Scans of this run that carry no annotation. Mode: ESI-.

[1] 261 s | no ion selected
  301.25 | 2
  315.00 | 3
  340.00 | 6
  358.76 | 4
  380.86 | 4
  388.33 | 11
  405.67 | 9
  444.62 | 9
  450.20 | 5
  469.75 | 2
  480.39 | 14
  496.00 | 2
  531.00 | 4
  540.49 | 100
  559.00 | 7
  800.00 | 7

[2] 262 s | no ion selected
  302.14 | 10
  318.50 | 3
  368.00 | 2
  388.00 | 2
  401.00 | 11
  418.00 | 3
  445.00 | 4
  453.00 | 4
  466.00 | 2
  480.05 | 24
  490.00 | 17
  530.73 | 5
  540.28 | 100
  570.00 | 3
  587.25 | 4
  623.25 | 2

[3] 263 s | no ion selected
  322.86 | 2
  358.80 | 5
  444.45 | 3
  453.50 | 2
  466.86 | 3
  480.32 | 16
  540.25 | 100
  778.50 | 3

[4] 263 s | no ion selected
  319.17 | 3
  335.07 | 4
  358.44 | 2
  444.20 | 5
  453.31 | 5
  480.29 | 15
  502.00 | 3
  540.35 | 100
  577.86 | 5
  599.00 | 2

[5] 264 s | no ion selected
  322.00 | 4
  340.27 | 3
  420.50 | 4
  427.88 | 3
  444.04 | 17
  452.05 | 5
  480.34 | 16
  530.55 | 3
  540.46 | 100
  639.50 | 2

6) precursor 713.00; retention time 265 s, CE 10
  346.95 | 20
  402.90 | 17
  416.90 | 23
  450.93 | 23
  464.95 | 25
  468.91 | 22
  478.89 | 18
  488.90 | 43
  496.96 | 20
  506.90 | 32
  508.89 | 33
  524.89 | 32
  526.92 | 21
  528.93 | 43
  532.98 | 20
  546.88 | 33
  548.90 | 30
  566.91 | 24
  568.89 | 22
  572.90 | 18
  584.98 | 18
  592.93 | 33
  612.89 | 35
  632.87 | 37
  652.88 | 69
  672.81 | 39
  692.93 | 69
  712.88 | 100

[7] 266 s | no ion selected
  359.53 | 3
  400.07 | 5
  445.00 | 6
  452.21 | 3
  460.50 | 2
  480.31 | 13
  529.50 | 5
  540.26 | 100

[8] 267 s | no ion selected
  321.13 | 6
  324.27 | 4
  339.00 | 2
  362.86 | 3
  395.86 | 3
  406.60 | 3
  418.70 | 3
  444.91 | 4
  470.00 | 3
  480.17 | 17
  487.50 | 5
  511.64 | 5
  540.18 | 100
  676.60 | 3

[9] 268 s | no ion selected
  357.18 | 15
  376.00 | 5
  402.05 | 6
  424.12 | 4
  444.05 | 13
  451.93 | 6
  480.38 | 48
  493.50 | 6
  532.14 | 6
  540.40 | 100
  771.43 | 3

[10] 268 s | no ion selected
  339.73 | 4
  358.74 | 8
  392.15 | 2
  414.36 | 7
  419.08 | 8
  428.31 | 2
  444.05 | 9
  452.10 | 3
  480.29 | 72
  491.31 | 6
  528.14 | 11
  540.41 | 100

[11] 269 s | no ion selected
  358.00 | 2
  378.43 | 2
  397.17 | 4
  419.50 | 4
  443.78 | 8
  453.11 | 3
  480.15 | 62
  490.12 | 4
  540.29 | 100

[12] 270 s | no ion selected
  319.62 | 3
  452.22 | 5
  480.26 | 18
  490.24 | 8
  540.27 | 100

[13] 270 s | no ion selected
  315.29 | 2
  340.00 | 3
  358.92 | 7
  424.00 | 2
  480.50 | 23
  490.75 | 4
  540.32 | 100

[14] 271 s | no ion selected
  358.57 | 8
  386.65 | 3
  429.18 | 4
  444.50 | 8
  480.27 | 52
  530.00 | 3
  540.33 | 100

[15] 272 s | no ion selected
  358.82 | 3
  418.50 | 2
  453.14 | 4
  480.20 | 39
  540.36 | 100

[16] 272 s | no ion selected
  322.46 | 5
  358.75 | 3
  364.64 | 4
  399.06 | 6
  427.00 | 2
  444.36 | 7
  480.10 | 15
  531.92 | 3
  540.31 | 100

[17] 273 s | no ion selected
  319.92 | 3
  358.22 | 3
  397.80 | 2
  444.42 | 3
  480.15 | 23
  540.38 | 100
  610.40 | 2

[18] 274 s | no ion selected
  301.64 | 3
  321.33 | 11
  340.00 | 3
  358.61 | 15
  366.00 | 2
  399.37 | 10
  427.29 | 2
  443.80 | 4
  480.36 | 49
  490.75 | 6
  540.28 | 100

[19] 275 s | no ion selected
  379.88 | 3
  444.22 | 3
  480.25 | 16
  490.31 | 3
  540.37 | 100

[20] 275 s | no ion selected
  334.17 | 4
  339.47 | 5
  358.66 | 4
  399.19 | 3
  436.93 | 3
  444.62 | 4
  452.25 | 4
  480.31 | 41
  490.22 | 2
  532.30 | 3
  540.24 | 100
  549.81 | 2
  562.25 | 2

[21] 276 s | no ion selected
  358.23 | 6
  444.31 | 2
  480.30 | 14
  491.00 | 2
  540.28 | 100

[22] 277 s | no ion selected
  358.79 | 5
  444.93 | 2
  452.73 | 2
  462.12 | 2
  480.21 | 30
  540.30 | 100

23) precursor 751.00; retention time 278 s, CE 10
  319.02 | 20
  408.95 | 17
  440.90 | 18
  442.89 | 17
  466.99 | 22
  486.90 | 28
  498.93 | 18
  506.97 | 25
  526.89 | 30
  542.95 | 23
  544.89 | 21
  546.92 | 21
  550.90 | 20
  566.92 | 37
  570.93 | 30
  586.91 | 21
  590.93 | 17
  606.99 | 24
  610.93 | 22
  626.89 | 17
  630.86 | 29
  650.86 | 40
  670.91 | 30
  683.21 | 22
  690.86 | 43
  710.81 | 41
  730.90 | 40
  750.87 | 100

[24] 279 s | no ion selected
  358.85 | 5
  381.33 | 2
  400.33 | 3
  444.58 | 6
  452.20 | 3
  480.31 | 15
  540.28 | 100

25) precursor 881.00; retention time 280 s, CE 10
  374.96 | 40
  448.95 | 38
  473.17 | 85
  478.90 | 40
  490.91 | 47
  496.94 | 36
  596.92 | 72
  616.89 | 50
  626.88 | 39
  628.91 | 75
  632.88 | 35
  634.90 | 53
  636.92 | 45
  644.85 | 35
  654.86 | 41
  692.87 | 52
  694.95 | 41
  696.82 | 40
  700.88 | 49
  720.87 | 51
  740.82 | 39
  760.91 | 52
  780.85 | 100
  796.87 | 36
  800.83 | 37
  840.83 | 90
  860.86 | 48
  880.83 | 93

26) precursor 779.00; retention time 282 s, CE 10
  354.96 | 21
  400.95 | 34
  414.93 | 44
  416.99 | 22
  426.90 | 25
  434.92 | 22
  442.86 | 37
  461.86 | 22
  468.92 | 26
  473.20 | 31
  477.03 | 25
  479.05 | 24
  514.88 | 25
  534.87 | 21
  554.91 | 26
  556.96 | 23
  561.28 | 21
  572.95 | 22
  574.88 | 29
  592.89 | 64
  612.92 | 59
  618.85 | 24
  634.89 | 26
  658.86 | 24
  698.89 | 22
  718.92 | 51
  758.86 | 62
  778.84 | 100

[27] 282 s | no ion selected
  380.82 | 2
  444.62 | 5
  451.96 | 8
  480.24 | 9
  530.69 | 3
  540.29 | 100

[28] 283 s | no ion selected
  399.64 | 2
  419.00 | 2
  444.17 | 14
  480.22 | 19
  490.26 | 7
  540.50 | 100

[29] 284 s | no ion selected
  359.15 | 4
  399.00 | 4
  480.33 | 18
  530.89 | 6
  540.46 | 100

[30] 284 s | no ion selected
  444.65 | 5
  452.02 | 10
  480.18 | 14
  540.37 | 100

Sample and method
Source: Mus musculus
Mass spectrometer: ABI Sciex 5500 QTrap
Material: embryonic eye lens
Method: precursor scan 255, negative mode, C18
Time: embryonic day 18.5
Genotype: wild type
This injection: sample source: Eye lens tissue; chromatography: Reversed phase; Thermo Accucore C18 (100 x 4.6mm, 2um)
Study: Deficiency in glutathione peroxidase 4 (GPX4) results in abnormal lens development and newborn cataract
